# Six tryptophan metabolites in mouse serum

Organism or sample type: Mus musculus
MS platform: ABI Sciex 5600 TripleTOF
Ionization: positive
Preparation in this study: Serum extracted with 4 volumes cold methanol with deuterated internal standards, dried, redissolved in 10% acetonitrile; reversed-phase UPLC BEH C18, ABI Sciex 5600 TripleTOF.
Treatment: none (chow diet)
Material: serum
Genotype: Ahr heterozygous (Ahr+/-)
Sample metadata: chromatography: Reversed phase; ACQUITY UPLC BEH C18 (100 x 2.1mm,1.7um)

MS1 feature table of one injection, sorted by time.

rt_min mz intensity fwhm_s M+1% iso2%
17.40 648.421 4.3e2 16 - -
17.40 650.435 3.1e2 13 - -
17.44 695.465 9.8e2 10 - -
17.44 401.341 4.7e2 21 - -
17.48 381.300 1.8e3 10 - -
17.48 403.281 9.2e2 13 - -
17.48 548.298 6.7e2 18 - -
17.48 766.653 5.7e2 16 - -
17.48 762.506 5.1e2 21 - -
17.48 890.563 3.6e2 16 - -
17.53 397.183 8.1e2 65 - -
17.53 701.458 5.6e2 13 - -
17.53 108.080 2.3e2 10 - -
17.57 680.446 8.0e2 18 - -
17.57 722.432 5.5e2 13 - -
17.61 379.242 3.8e2 16 - -
17.61 846.635 3.4e2 18 - -
17.66 764.538 2.1e3 23 26 -
17.66 816.575 1.5e3 8 - -
17.66 602.413 1.5e3 16 - -
17.66 797.765 9.3e2 21 - -
17.66 849.567 6.2e2 47 - -
17.66 836.548 5.9e2 26 - -
17.66 786.533 5.7e2 28 - -
17.70 207.138 2.3e3 10 - -
17.70 834.595 2.2e3 21 - -
17.70 496.341 2.1e3 13 20 -
17.70 805.619 2.1e3 16 - -
17.70 689.561 2.0e3 10 - -
17.70 407.849 1.9e3 13 - -
17.70 407.348 1.9e3 10 - -
17.70 359.165 1.8e3 16 - -
17.70 358.162 1.8e3 16 - -
17.70 798.559 1.8e3 13 - -
17.70 864.646 1.5e3 16 - -
17.70 700.450 1.4e3 26 - -
17.70 925.707 1.4e3 16 - -
17.70 840.573 1.3e3 18 - -
17.70 729.587 1.2e3 10 - -
17.70 167.106 1.2e3 13 - -
17.70 236.173 1.2e3 10 - -
17.70 327.221 1.2e3 10 - -
17.70 860.605 1.1e3 13 - -
17.70 796.757 1.1e3 26 - -
17.70 383.329 9.4e2 18 - -
17.70 815.541 9.2e2 10 - -
17.70 151.148 8.7e2 10 - -
17.70 181.123 7.4e2 10 - -
17.70 266.171 7.3e2 16 - -
17.70 746.600 7.0e2 23 - -
17.70 853.648 5.6e2 36 - -
17.70 203.178 5.5e2 16 - -
17.70 764.607 5.3e2 21 - -
17.74 796.551 2.3e3 18 - -
17.74 850.587 2.1e3 16 30 -
17.74 773.618 1.8e3 21 - -
17.74 346.273 1.7e3 10 - -
17.74 825.626 1.7e3 26 - -
17.74 824.647 1.7e3 18 - -
17.74 368.182 1.6e3 18 - -
17.74 335.129 1.5e3 18 - -
17.74 191.178 1.5e3 8 - -
17.74 719.570 1.4e3 21 - -
17.74 906.568 1.3e3 23 - -
17.74 686.439 1.2e3 16 - -
17.74 209.154 1.1e3 10 - -
17.74 816.548 1.0e3 16 - -
17.74 358.929 9.0e2 13 - -
17.74 910.536 7.3e2 21 - -
17.74 888.554 6.5e2 23 - -
17.79 833.578 2.4e3 8 - -
17.79 775.572 2.0e3 16 - -
17.79 809.654 1.6e3 13 - -
17.79 844.535 1.4e3 16 - -
17.79 391.285 1.4e3 18 - -
17.79 413.266 1.3e3 21 - -
17.79 708.507 8.7e2 18 - -
17.79 461.091 8.2e2 16 - -
17.79 480.278 7.2e2 39 - -
17.79 876.587 6.5e2 23 - -
17.79 351.281 6.2e2 31 - -
17.83 309.131 1.1e3 111 - -
17.83 520.339 1.1e3 21 - -
17.83 544.336 9.9e2 28 - -
17.83 770.595 9.3e2 10 - -
17.83 858.594 8.9e2 18 - -
17.83 661.306 7.8e2 18 - -
17.83 774.601 6.3e2 26 - -
17.83 376.170 5.3e2 16 - -
17.83 126.961 5.0e2 13 - -
17.87 776.561 8.8e2 31 - -
17.87 871.548 4.8e2 10 - -
17.87 353.156 4.7e2 13 - -
17.92 847.547 7.7e2 39 - -
17.92 69.993 2.7e2 13 - -
17.96 822.566 1.7e3 23 - -
17.96 794.531 3.6e2 26 - -
17.96 60.044 3.5e2 13 - -
17.96 98.960 2.8e2 13 - -
18.00 858.577 6.0e2 21 - -
18.04 674.440 6.6e2 10 - -
18.09 812.538 2.4e3 13 - -
18.09 723.539 2.3e3 10 - -
18.09 639.494 2.2e3 10 33 -
18.09 764.554 2.1e3 57 - -
18.09 193.159 1.9e3 13 - -
18.09 876.543 1.9e3 10 - -
18.09 207.174 1.7e3 21 - -
18.09 335.166 1.5e3 13 - -
18.09 341.162 1.4e3 16 - -
18.09 716.556 1.3e3 73 - -
18.09 319.194 1.2e3 16 - -
18.09 663.492 1.2e3 16 - -
18.09 139.148 1.1e3 13 - -
18.09 838.553 1.1e3 23 - -
18.09 325.211 9.0e2 18 - -
18.09 181.158 8.8e2 16 - -
18.09 169.122 8.2e2 10 - -
18.09 687.494 7.6e2 28 - -
18.09 664.455 6.9e2 75 - -
18.09 910.520 6.9e2 13 - -
18.09 493.388 6.7e2 26 - -
18.09 795.537 6.4e2 16 - -
18.09 738.538 6.1e2 18 - -
18.09 437.091 5.0e2 16 - -
18.13 836.612 2.4e3 18 63 -
18.13 445.366 2.4e3 16 - -
18.13 705.556 2.3e3 16 - -
18.13 197.153 2.0e3 13 - -
18.13 800.521 2.0e3 16 - -
18.13 185.154 1.9e3 16 - -
18.13 426.997 1.8e3 16 - -
18.13 599.502 1.8e3 18 - -
18.13 322.273 1.7e3 10 - -
18.13 125.132 1.5e3 10 - -
18.13 179.143 1.5e3 13 - -
18.13 374.935 1.5e3 10 - -
18.13 860.610 1.5e3 23 - -
18.13 617.511 1.4e3 18 - -
18.13 183.137 1.3e3 13 - -
18.13 772.547 1.3e3 36 - -
18.13 729.586 1.2e3 21 - -
18.13 773.549 1.2e3 18 - -
18.13 171.138 1.2e3 13 - -
18.13 266.172 1.2e3 18 - -
18.13 817.575 1.1e3 18 - -
18.13 868.531 1.1e3 16 - -
18.13 627.533 1.1e3 16 - -
18.13 600.503 1.1e3 18 - -
18.13 746.564 1.1e3 49 - -
18.13 826.638 1.1e3 10 - -
18.13 907.576 1.1e3 16 - -
18.13 165.127 1.1e3 13 - -
18.13 331.816 1.1e3 10 - -
18.13 851.576 1.1e3 21 - -
18.13 157.122 1.0e3 13 - -
18.13 397.183 1.0e3 28 - -
18.13 691.534 9.2e2 16 - -
18.13 467.373 8.4e2 18 - -
18.13 899.691 8.3e2 16 - -
18.13 342.162 8.0e2 13 - -
18.13 688.494 7.0e2 23 - -
18.13 888.637 6.7e2 13 - -
18.13 739.546 5.9e2 10 - -
18.13 927.718 4.9e2 49 - -
18.17 877.544 2.3e3 13 - -
18.17 717.559 2.2e3 26 48 -
18.17 772.611 2.1e3 18 - -
18.17 822.553 1.9e3 10 - -
18.17 809.587 1.9e3 28 - -
18.17 871.886 1.7e3 18 - -
18.17 765.560 1.7e3 41 58 -
18.17 872.559 1.6e3 21 - -
18.17 839.559 1.6e3 28 - -
18.17 199.168 1.5e3 18 - -
18.17 863.620 1.5e3 18 - -
18.17 685.435 1.4e3 18 - -
18.17 826.589 1.4e3 26 - -
18.17 660.307 1.3e3 34 - -
18.17 864.649 1.3e3 10 - -
18.17 583.324 1.2e3 21 - -
18.17 446.371 1.2e3 18 - -
18.17 798.634 9.6e2 26 - -
18.17 381.349 8.8e2 23 - -
18.17 850.596 8.6e2 18 - -
18.17 866.583 8.3e2 52 - -
18.17 925.710 8.2e2 23 - -
18.17 870.596 8.0e2 34 80 -
18.17 848.649 7.9e2 16 - -
18.17 522.354 7.7e2 23 - -
18.17 577.518 7.6e2 21 - -
18.17 766.647 7.5e2 23 - -
18.17 185.119 7.4e2 10 - -
18.17 734.509 6.7e2 34 - -
18.17 822.628 6.5e2 21 - -
18.17 352.169 6.0e2 21 - -
18.17 665.510 5.8e2 28 - -
18.17 821.946 4.5e2 16 - -
18.17 884.515 4.1e2 23 - -
18.22 387.183 1.9e3 13 - -
18.22 827.629 1.4e3 28 - -
18.22 742.569 1.4e3 36 - -
18.22 799.570 1.3e3 16 - -
18.22 849.557 1.3e3 16 - -
18.22 865.530 1.2e3 21 - -
18.22 796.760 1.1e3 16 - -
18.22 896.559 1.1e3 44 - -
18.22 383.330 1.1e3 18 - -
18.22 862.624 1.0e3 21 - -
18.22 688.551 8.4e2 23 - -
18.22 507.366 7.6e2 31 - -
18.22 640.499 7.6e2 31 - -
18.22 829.672 6.8e2 31 - -
18.22 353.160 6.1e2 26 - -
18.22 874.572 5.7e2 52 - -
18.22 319.160 5.7e2 70 - -
18.22 190.000 4.7e2 10 - -
18.26 769.594 1.3e3 13 - -
18.30 791.563 2.3e3 73 - -
18.30 496.421 4.9e2 31 - -
18.35 369.301 5.0e2 23 - -
18.35 452.393 5.0e2 13 - -
18.35 854.654 3.4e2 26 - -
18.39 457.349 1.4e3 28 38 -
18.39 369.297 4.5e2 23 - -
18.39 839.578 2.8e2 23 - -
18.39 691.472 2.0e2 16 - -
18.43 678.468 1.9e3 16 38 -
18.43 700.451 6.5e2 16 60 -
18.43 809.575 6.3e2 57 - -
18.43 706.545 6.0e2 18 - -
18.43 767.574 4.1e2 23 - -
18.43 847.636 2.9e2 23 - -
18.43 100.956 2.1e2 21 - -
18.48 331.264 9.8e2 16 - -
18.48 850.582 5.9e2 28 - -
18.48 911.524 3.5e2 31 - -
18.48 243.884 3.1e2 26 - -
18.48 478.327 2.9e2 28 - -
18.48 108.080 2.6e2 28 - -
18.48 634.538 2.5e2 23 - -
18.52 773.556 4.8e2 16 - -
18.52 872.943 4.8e2 16 - -
18.52 886.543 4.6e2 23 - -
18.52 775.499 2.6e2 13 - -
18.56 83.996 7.5e2 62 - -
18.56 840.574 6.4e2 36 62 -
18.56 803.535 4.7e2 28 - -
18.56 84.994 3.5e2 36 - -
18.61 810.528 3.5e2 16 - -
18.61 98.961 3.0e2 62 - -
18.61 408.365 1.8e2 10 - -
18.65 502.328 6.1e2 49 - -
18.65 532.353 4.0e2 28 - -
18.65 905.476 3.4e2 26 - -
18.65 435.366 3.2e2 23 - -
18.65 480.277 3.1e2 23 - -
18.65 69.993 2.6e2 54 - -
18.69 708.508 5.0e2 34 - -
18.69 420.249 4.9e2 23 - -
18.69 126.961 4.2e2 31 - -
18.69 865.585 4.1e2 23 - -
18.69 90.506 1.6e2 13 - -
18.69 150.127 1.5e2 18 - -
18.74 85.940 1.7e2 23 - -
18.78 688.451 6.5e2 18 - -
18.78 124.086 4.5e2 73 - -
18.78 665.454 4.1e2 26 - -
18.78 726.470 4.0e2 13 - -
18.78 60.044 3.8e2 75 - -
18.78 825.581 3.5e2 18 - -
18.82 597.893 9.8e2 18 55 -
18.82 777.539 7.3e2 10 - -
18.82 770.593 5.5e2 44 - -
18.82 773.548 5.4e2 31 - -
18.86 198.126 1.8e3 16 23 -
18.86 803.603 1.7e3 62 - -
18.86 247.241 1.4e3 13 - -
18.86 776.042 1.3e3 10 60 -
18.86 742.555 1.2e3 21 - -
18.86 780.066 1.0e3 16 - -
18.86 766.506 9.7e2 10 - -
18.86 413.219 8.9e2 18 - -
18.86 384.259 7.7e2 10 - -
18.86 688.558 7.5e2 16 - -
18.86 817.569 5.8e2 34 - -
18.86 600.913 5.1e2 21 - -
18.86 800.524 4.7e2 21 - -
18.86 709.514 4.0e2 28 - -
18.86 800.673 3.8e2 41 - -
18.86 762.517 3.7e2 26 - -
18.86 366.139 3.5e2 18 - -
18.86 738.539 3.4e2 31 - -
18.86 822.635 3.4e2 16 - -
18.86 613.480 3.0e2 36 - -
18.91 792.555 2.4e3 67 66 -
18.91 283.263 1.7e3 13 - -
18.91 729.586 1.4e3 18 - -
18.91 706.533 1.3e3 16 30 -
18.91 901.700 1.1e3 21 - -
18.91 767.048 9.5e2 10 131 -
18.91 414.031 9.1e2 13 - -
18.91 374.326 8.8e2 10 - -
18.91 588.907 8.6e2 13 - -
18.91 357.158 8.1e2 16 - -
18.91 821.552 7.7e2 13 - -
18.91 621.302 7.3e2 31 - -
18.91 817.623 6.3e2 18 - -
18.91 796.579 6.2e2 26 - -
18.91 410.212 6.2e2 18 - -
18.91 766.536 5.7e2 26 - -
18.91 820.545 5.6e2 34 - -
18.91 439.215 5.6e2 16 - -
18.91 747.571 5.3e2 18 - -
18.91 506.359 5.2e2 44 - -
18.91 226.180 4.6e2 23 - -
18.91 880.566 4.3e2 36 - -
18.91 399.308 3.9e2 49 - -
18.91 421.241 3.5e2 16 - -
18.95 429.373 1.9e3 23 42 -
18.95 795.567 1.4e3 31 - -
18.95 731.539 1.4e3 39 - -
18.95 685.433 1.1e3 18 - -
18.95 864.582 1.1e3 13 - -
18.95 813.612 1.1e3 18 - -
18.95 797.543 1.1e3 23 - -
18.95 640.502 1.0e3 13 - -
18.95 520.339 9.4e2 16 - -
18.95 813.545 9.3e2 28 72 -
18.95 785.625 9.1e2 26 - -
18.95 769.555 8.7e2 54 63 -
18.95 822.589 8.4e2 18 - -
18.95 775.579 8.4e2 16 - -
18.95 798.629 8.2e2 16 - -
18.95 730.576 7.9e2 23 - -
18.95 766.580 7.4e2 8 - -
18.95 878.558 7.2e2 23 - -
18.95 760.584 7.0e2 16 - -
18.95 413.262 6.9e2 16 - -
18.95 469.363 6.8e2 28 - -
18.95 846.640 6.7e2 28 - -
18.95 825.655 6.6e2 21 - -
18.95 496.338 5.9e2 52 - -
18.95 826.590 5.9e2 39 - -
18.95 703.566 5.8e2 16 - -
18.95 805.060 5.1e2 21 - -
18.95 383.326 5.0e2 26 - -
18.95 928.718 4.4e2 18 - -
18.95 840.634 4.0e2 41 - -
18.95 849.567 2.8e2 23 - -
18.99 269.248 2.0e3 21 - -
18.99 251.237 1.1e3 16 - -
18.99 803.539 8.0e2 16 - -
18.99 796.552 7.9e2 26 - -
18.99 441.250 5.5e2 23 - -
18.99 926.713 5.4e2 26 - -
18.99 752.515 5.1e2 23 - -
18.99 266.172 4.6e2 21 - -
18.99 213.109 4.2e2 60 - -
18.99 469.185 3.3e2 36 - -
18.99 845.538 3.0e2 18 - -
18.99 869.534 2.8e2 21 - -
19.04 812.605 1.3e3 16 - -
19.04 704.484 7.9e2 21 - -
19.04 905.477 5.4e2 10 - -
19.04 422.764 4.8e2 10 - -
19.04 402.307 2.7e2 52 - -
19.08 398.341 1.3e3 16 21 -
19.08 410.761 1.1e3 23 60 -
19.08 407.345 5.8e2 49 67 -
19.08 419.748 5.0e2 21 - -
19.08 413.787 4.8e2 31 - -
19.08 356.294 3.3e2 18 - -
19.08 767.544 2.3e2 10 - -
19.12 539.347 5.3e2 10 - -
19.12 480.277 3.2e2 26 - -
19.12 419.246 2.4e2 13 - -
19.12 391.334 2.2e2 16 - -
19.12 426.324 2.2e2 16 - -
19.12 906.574 2.0e2 10 - -
19.12 402.774 1.5e2 18 - -
19.17 603.293 8.3e2 23 54 -
19.17 643.283 5.3e2 28 - -
19.17 385.336 3.7e2 18 - -
19.17 335.126 3.3e2 41 - -
19.17 361.275 2.1e2 21 - -
19.17 437.233 1.9e2 18 - -
19.17 387.181 1.4e2 10 - -
19.21 331.263 1.6e3 16 32 -
19.21 579.270 4.1e2 21 - -
19.21 539.277 3.7e2 18 - -
19.21 243.884 3.0e2 41 - -
19.21 184.058 2.7e2 8 - -
19.21 263.238 2.2e2 18 - -
19.25 695.308 2.5e2 10 - -
19.25 538.279 2.1e2 23 - -
19.30 125.092 8.3e1 13 - -
19.30 245.078 7.3e1 23 - -
19.34 462.266 2.8e2 16 - -
19.34 158.003 1.3e2 18 - -
